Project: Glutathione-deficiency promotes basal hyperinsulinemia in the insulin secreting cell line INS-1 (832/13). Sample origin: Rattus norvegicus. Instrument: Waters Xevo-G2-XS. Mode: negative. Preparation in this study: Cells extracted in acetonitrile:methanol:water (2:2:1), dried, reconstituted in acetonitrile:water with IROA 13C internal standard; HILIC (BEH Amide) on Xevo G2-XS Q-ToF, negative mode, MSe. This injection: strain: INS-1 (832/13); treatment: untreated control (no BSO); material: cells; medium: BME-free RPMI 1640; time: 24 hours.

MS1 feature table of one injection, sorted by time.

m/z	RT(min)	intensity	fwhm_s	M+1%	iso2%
943.501	3.14	8.1e3	3	45	41
885.849	3.14	3.5e4	2	-	-
235.074	3.14	1.2e4	6	-	-
843.540	3.14	8.9e3	3	51	34
881.520	3.15	8.1e4	2	43	-
871.541	3.15	1.4e4	2	45	33
192.066	3.15	8.1e3	5	18	-
278.975	3.15	6.4e3	8	-	-
760.512	3.15	6.7e3	7	44	-
450.260	3.16	7.1e3	3	-	-
855.504	3.16	1.8e4	2	47	-
232.925	3.16	1.6e4	16	-	-
857.816	3.16	9.9e3	2	-	-
262.088	3.17	1.2e4	5	12	-
345.086	3.17	9.8e3	8	-	-
189.034	3.17	6.7e3	4	-	-
288.101	3.17	2.2e4	3	-	-
189.031	3.17	7.5e3	2	-	-
861.549	3.18	3.1e4	3	-	-
234.926	3.18	5.9e3	18	-	-
275.933	3.18	5.6e3	5	-	-
831.505	3.18	8.7e3	3	-	-
863.561	3.18	7.1e3	3	37	-
327.262	3.19	1.1e4	3	20	-
833.516	3.19	5.0e4	3	-	-
398.264	3.19	1.2e4	2	25	-
300.067	3.20	5.2e4	7	-	-
327.265	3.20	1.0e4	5	-	-
258.056	3.20	1.6e4	2	-	-
224.067	3.20	1.2e4	3	-	-
514.282	3.20	1.0e4	8	-	-
282.956	3.20	9.8e3	22	-	-
419.079	3.20	6.7e3	2	26	45
255.212	3.21	3.3e4	3	-	-
805.485	3.21	6.6e3	3	-	-
301.070	3.21	5.6e3	2	-	-
807.505	3.22	2.1e4	3	-	-
254.209	3.22	2.0e4	3	-	-
299.072	3.22	1.5e4	7	-	-
261.054	3.22	1.4e4	3	-	-
